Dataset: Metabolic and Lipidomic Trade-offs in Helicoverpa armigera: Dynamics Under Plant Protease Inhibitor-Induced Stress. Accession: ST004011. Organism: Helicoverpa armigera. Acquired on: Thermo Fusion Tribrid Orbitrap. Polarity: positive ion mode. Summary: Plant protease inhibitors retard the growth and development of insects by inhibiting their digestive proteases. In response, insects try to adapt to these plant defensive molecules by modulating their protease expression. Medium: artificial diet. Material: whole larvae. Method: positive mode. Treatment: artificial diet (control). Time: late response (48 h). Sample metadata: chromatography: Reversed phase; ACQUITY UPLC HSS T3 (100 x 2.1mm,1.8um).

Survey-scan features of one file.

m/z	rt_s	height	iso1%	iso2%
372.345	186	1.0e5	-	-
638.458	186	1.0e5	-	-
370.292	186	9.4e4	30	-
539.237	186	6.4e4	34	-
658.485	186	5.3e4	-	-
314.339	186	4.3e4	-	-
526.427	186	4.1e4	-	-
507.268	188	4.0e5	-	-
331.222	188	2.9e5	-	-
523.242	188	2.8e5	28	-
523.263	188	1.2e5	-	-
326.266	188	1.1e5	-	-
644.505	188	4.9e4	-	-
341.302	188	4.5e4	-	-
313.235	188	4.5e4	-	-
529.323	188	4.3e4	-	-
612.346	188	4.2e4	-	-
399.269	190	2.4e5	-	-
429.267	190	2.1e5	-	-
405.216	190	1.4e5	-	-
373.190	190	1.3e5	-	-
840.567	192	7.6e5	-	-
485.287	192	7.0e5	-	-
600.464	192	2.4e5	16	-
732.542	192	1.5e5	-	-
1028.614	192	1.4e5	-	-
1039.662	193	9.7e5	50	-
525.910	193	6.9e5	-	-
518.831	193	6.7e5	-	-
839.501	193	5.9e5	-	-
791.998	193	4.6e5	73	-
928.630	193	4.2e5	61	-
1133.665	193	4.2e5	59	-
606.304	193	3.5e5	-	-
1021.615	193	2.6e5	-	-
202.076	193	2.5e5	-	-
522.316	195	9.1e5	55	-
1042.683	195	5.5e5	-	-
1099.672	195	4.7e5	69	-
1081.652	195	4.6e5	73	-
541.324	195	3.5e5	-	-
1053.171	195	3.3e5	88	-
801.997	195	3.3e5	77	-
1096.663	195	2.2e5	-	-
1063.170	195	2.1e5	173	-
522.278	195	2.0e5	-	-
533.336	195	1.7e5	-	-
1054.683	197	9.1e5	139	-
999.634	197	3.3e5	47	-
877.693	197	2.9e5	67	-
997.616	197	2.7e5	72	-
1032.148	197	2.2e5	-	-
436.279	197	1.7e5	-	-
476.271	197	1.7e5	-	-
1033.662	197	1.6e5	123	-
794.515	197	1.6e5	-	-
677.456	197	1.2e5	-	-
1056.649	199	5.3e5	-	-
344.313	199	4.7e5	-	-
328.318	199	4.4e5	-	-
556.438	199	2.5e5	-	-
874.694	199	2.5e5	67	-
642.490	199	2.1e5	-	-
934.590	199	1.4e5	-	-
522.302	200	7.6e5	-	-
1044.652	200	7.4e5	139	-
1024.133	200	5.5e5	-	-
1052.638	200	2.1e5	72	-
346.329	202	2.5e5	-	-
1042.147	202	2.4e5	-	-
794.013	202	1.8e5	-	-
512.411	202	1.7e5	-	-
522.408	204	4.2e5	-	-
1034.622	204	2.9e5	110	-
1090.141	204	2.3e5	-	-
1032.649	204	1.6e5	-	-
342.334	204	1.3e5	-	-
358.329	204	1.1e5	-	-
312.324	206	4.8e5	22	-
1057.149	206	2.1e5	-	-
1053.140	206	2.1e5	75	-
522.443	206	1.6e5	-	-
293.245	206	1.5e5	-	-
1169.792	206	1.1e5	-	-
1123.634	206	1.0e5	-	-
398.230	206	8.8e4	-	-
1045.615	208	8.8e5	53	20
1055.646	208	4.7e5	172	-
794.973	208	2.8e5	59	-
783.982	208	2.4e5	-	-
982.589	208	1.4e5	-	-
828.505	208	1.1e5	-	-
1043.107	208	8.9e4	-	-
1085.625	208	8.8e4	-	-
285.240	208	5.4e4	-	-
844.598	209	3.4e5	56	-
870.613	209	1.4e5	-	-
1166.773	209	1.1e5	-	-
430.295	209	1.1e5	-	-
562.315	211	9.4e4	-	-
302.303	211	9.0e4	-	-
444.365	213	2.4e5	27	-
344.350	213	2.0e5	-	-
828.967	213	1.3e5	-	-
504.294	213	8.6e4	-	-
455.283	213	7.5e4	-	-
563.308	213	7.0e4	-	-
310.308	213	5.4e4	-	-
277.214	215	6.2e5	20	-
954.646	215	5.3e5	63	19
310.243	215	3.3e5	-	-
1046.115	215	2.5e5	-	-
890.617	215	1.5e5	-	-
523.317	215	1.2e5	-	-
522.429	215	1.1e5	-	-
522.446	215	9.5e4	-	-
1011.122	215	9.2e4	-	-
449.275	215	8.8e4	-	-
912.598	215	8.1e4	-	-
485.258	215	6.7e4	-	-
742.278	215	5.8e4	-	-
269.209	215	5.2e4	-	-
966.591	215	5.1e4	-	-
398.360	215	4.5e4	-	-
380.334	217	1.0e5	-	-
980.616	217	8.9e4	-	-
1113.600	217	8.5e4	-	-
917.579	217	7.7e4	-	-
1026.122	217	5.9e4	-	-
1047.145	218	6.1e5	103	-
462.295	218	4.7e5	18	-
351.178	218	2.7e5	30	-
602.292	218	1.3e5	-	-
786.473	218	8.8e4	121	-
1037.615	218	7.7e4	-	-
1025.136	218	7.3e4	-	-
872.992	218	7.0e4	-	-
313.271	218	7.0e4	-	-
680.475	218	5.9e4	-	-
467.276	220	2.3e5	39	-
1044.586	220	2.0e5	-	-
522.309	220	1.7e5	-	-
544.356	220	1.5e5	-	-
986.591	220	1.3e5	71	-
1069.712	220	1.3e5	55	-
1008.524	220	7.6e4	-	-
1081.139	220	7.1e4	95	-
429.085	220	4.9e4	-	-
337.198	222	7.3e5	21	-
368.349	222	3.7e5	26	-
468.386	222	2.0e5	-	-
964.585	222	1.9e5	65	-
544.309	222	1.5e5	-	-
311.292	222	8.4e4	-	-
333.167	222	7.4e4	-	-
347.196	222	5.6e4	-	-
866.578	222	5.5e4	-	-
319.188	222	4.9e4	-	-
506.320	222	4.8e4	-	-
502.278	222	4.8e4	-	-
570.349	224	5.1e5	29	-
613.323	224	3.7e5	20	-
400.376	224	3.5e5	24	-
640.391	224	2.5e5	42	-
354.334	224	2.4e5	28	-
330.298	224	1.9e5	-	-
680.308	224	1.8e5	40	-
1003.567	224	1.1e5	-	-
372.344	224	9.2e4	-	-
1054.630	224	9.1e4	-	-
456.402	224	8.6e4	-	-
1096.600	224	7.9e4	-	-
1091.694	224	7.3e4	-	-
393.345	224	6.5e4	-	-
593.258	224	6.1e4	-	-
654.225	224	5.7e4	-	-
424.360	225	2.0e5	24	-
524.267	227	3.9e5	29	-
830.548	227	1.3e5	64	-
748.295	227	1.0e5	-	-
534.293	227	6.3e4	-	-
842.582	229	7.4e5	49	-
331.222	229	2.9e5	26	-
506.417	229	6.4e4	-	-
346.269	231	4.6e5	16	-
532.334	231	2.8e5	51	-
864.564	231	1.6e5	45	-
690.452	231	1.1e5	-	-
539.367	231	8.2e4	-	-
432.401	231	7.2e4	-	-
645.430	231	6.3e4	-	-
644.505	231	6.1e4	-	-
326.303	231	5.4e4	-	-
629.310	231	5.2e4	-	-
695.408	233	1.2e5	-	-
363.308	233	8.0e4	-	-
281.245	233	6.8e4	-	-
592.256	234	1.4e5	-	-
343.219	234	8.7e4	-	-
660.242	234	6.9e4	-	-
